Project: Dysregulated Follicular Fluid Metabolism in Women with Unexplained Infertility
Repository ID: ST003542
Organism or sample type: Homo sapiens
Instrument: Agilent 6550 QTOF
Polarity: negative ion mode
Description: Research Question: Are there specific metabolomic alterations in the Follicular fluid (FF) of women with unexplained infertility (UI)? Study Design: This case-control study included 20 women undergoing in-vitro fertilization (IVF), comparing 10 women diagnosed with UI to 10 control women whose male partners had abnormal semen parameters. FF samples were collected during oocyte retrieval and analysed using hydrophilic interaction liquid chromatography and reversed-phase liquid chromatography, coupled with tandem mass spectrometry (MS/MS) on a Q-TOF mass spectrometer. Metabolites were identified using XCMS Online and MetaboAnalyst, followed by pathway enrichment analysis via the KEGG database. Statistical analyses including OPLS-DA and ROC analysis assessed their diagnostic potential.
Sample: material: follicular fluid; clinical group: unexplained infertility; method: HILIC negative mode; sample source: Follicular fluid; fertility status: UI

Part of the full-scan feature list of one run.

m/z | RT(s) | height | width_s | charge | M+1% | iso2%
168.9907 | 467 | 6.7e2 | 26 | - | - | -
187.0964 | 467 | 6.1e2 | 15 | - | - | -
280.9850 | 467 | 4.3e2 | 14 | - | - | -
282.9841 | 467 | 4.2e2 | 10 | - | - | -
190.9945 | 467 | 3.9e2 | 32 | - | - | -
218.9880 | 468 | 8.0e2 | 27 | - | - | -
423.0050 | 468 | 4.7e2 | 14 | - | - | -
324.9922 | 468 | 4.3e2 | 35 | - | - | -
246.9972 | 469 | 6.0e2 | 23 | - | - | -
262.9902 | 469 | 5.6e2 | 18 | - | - | -
276.9945 | 469 | 5.6e2 | 11 | - | - | -
362.0454 | 469 | 4.3e2 | 16 | - | - | -
583.2574 | 469 | 3.8e2 | 23 | - | - | -
388.9827 | 469 | 3.8e2 | 10 | - | - | -
339.0078 | 469 | 3.7e2 | 11 | - | - | -
278.9891 | 469 | 3.6e2 | 13 | - | - | -
257.9237 | 470 | 5.1e2 | 15 | - | - | -
121.0292 | 470 | 4.8e2 | 42 | - | - | -
374.9880 | 470 | 4.1e2 | 24 | - | - | -
372.9961 | 473 | 4.5e2 | 11 | - | - | -
259.0001 | 474 | 5.8e2 | 13 | - | - | -
264.9917 | 474 | 5.3e2 | 31 | - | - | -
132.9941 | 474 | 4.9e2 | 29 | - | - | -
244.9915 | 474 | 3.4e2 | 18 | - | - | -
655.2764 | 474 | 2.4e2 | 8 | - | - | -
228.9906 | 475 | 6.8e2 | 15 | - | - | -
284.0695 | 475 | 5.0e2 | 13 | - | - | -
128.0103 | 475 | 3.2e2 | 12 | - | - | -
180.9892 | 477 | 7.3e2 | 11 | - | - | -
171.0201 | 477 | 3.7e2 | 6 | - | - | -
277.1788 | 478 | 5.4e2 | 12 | - | - | -
103.9205 | 478 | 4.6e2 | 8 | - | - | -
159.8455 | 478 | 4.1e2 | 17 | - | - | -
233.0819 | 478 | 3.9e2 | 18 | - | - | -
169.0130 | 479 | 5.2e2 | 15 | - | - | -
326.9895 | 479 | 4.3e2 | 13 | - | - | -
417.0015 | 479 | 4.3e2 | 18 | - | - | -
322.9964 | 479 | 3.8e2 | 8 | - | - | -
357.0835 | 479 | 3.8e2 | 15 | - | - | -
392.9943 | 479 | 3.6e2 | 7 | - | - | -
242.9870 | 480 | 7.6e2 | 23 | - | - | -
220.9851 | 480 | 4.9e2 | 42 | - | - | -
193.0530 | 480 | 4.2e2 | 12 | - | - | -
249.0379 | 480 | 3.3e2 | 18 | - | - | -
223.0013 | 480 | 3.0e2 | 11 | - | - | -
214.9958 | 481 | 3.4e2 | 7 | - | - | -
210.9922 | 481 | 2.8e2 | 8 | - | - | -
487.0065 | 481 | 2.6e2 | 10 | - | - | -
187.0942 | 482 | 5.0e2 | 11 | - | - | -
146.9865 | 482 | 4.9e2 | 42 | - | - | -
197.0429 | 482 | 3.8e2 | 18 | - | - | -
256.9840 | 482 | 3.0e2 | 8 | - | - | -
136.8932 | 485 | 3.5e2 | 9 | - | - | -
253.8229 | 485 | 3.4e2 | 12 | - | - | -
373.9038 | 485 | 3.4e2 | 34 | - | - | -
300.9941 | 486 | 5.4e2 | 9 | - | - | -
276.9348 | 486 | 3.9e2 | 15 | - | - | -
144.8708 | 486 | 3.8e2 | 21 | - | - | -
207.0403 | 488 | 7.5e2 | 16 | - | - | -
170.9866 | 488 | 5.5e2 | 10 | - | - | -
202.8021 | 488 | 3.8e2 | 12 | - | - | -
170.9893 | 489 | 5.9e2 | 64 | - | - | -
291.0069 | 489 | 4.4e2 | 19 | - | - | -
422.9959 | 490 | 5.6e2 | 12 | - | - | -
128.0108 | 490 | 4.7e2 | 11 | - | - | -
333.8396 | 490 | 3.7e2 | 31 | - | - | -
262.9932 | 490 | 3.7e2 | 5 | - | - | -
390.9984 | 490 | 3.5e2 | 17 | - | - | -
282.9840 | 490 | 3.3e2 | 14 | - | - | -
583.2551 | 490 | 3.2e2 | 9 | - | - | -
204.9888 | 491 | 9.1e2 | 8 | - | - | -
322.9958 | 491 | 5.6e2 | 7 | - | - | -
259.0037 | 491 | 5.0e2 | 12 | - | - | -
180.9769 | 491 | 4.8e2 | 14 | - | - | -
271.8322 | 491 | 4.6e2 | 28 | - | - | -
447.0004 | 491 | 3.4e2 | 7 | - | - | -
228.9922 | 492 | 4.9e2 | 12 | - | - | -
318.9877 | 493 | 6.3e2 | 12 | - | - | -
178.9788 | 493 | 5.6e2 | 36 | - | - | -
245.0949 | 493 | 5.0e2 | 33 | - | - | -
178.9920 | 493 | 4.8e2 | 17 | - | - | -
341.0058 | 493 | 4.4e2 | 24 | - | - | -
183.8341 | 494 | 4.5e2 | 40 | - | - | -
146.0253 | 494 | 4.0e2 | 38 | - | - | -
292.9874 | 494 | 3.2e2 | 7 | - | - | -
162.9994 | 497 | 5.9e2 | 20 | - | - | -
103.9206 | 498 | 5.1e2 | 29 | - | - | -
121.0305 | 500 | 3.9e2 | 20 | - | - | -
335.9299 | 500 | 3.4e2 | 15 | - | - | -
367.0003 | 500 | 2.8e2 | 12 | - | - | -
358.9964 | 503 | 5.1e2 | 20 | - | - | -
292.9848 | 503 | 2.9e2 | 14 | - | - | -
367.0619 | 504 | 5.0e2 | 23 | - | - | -
609.2749 | 504 | 3.4e2 | 23 | - | - | -
394.9909 | 505 | 6.4e2 | 23 | - | - | -
176.0428 | 505 | 4.3e2 | 16 | - | - | -
172.0355 | 506 | 8.3e2 | 26 | - | - | -
146.9868 | 506 | 3.8e2 | 11 | - | - | -
318.0558 | 508 | 5.7e2 | 19 | - | - | -
187.0143 | 508 | 3.9e2 | 17 | - | - | -
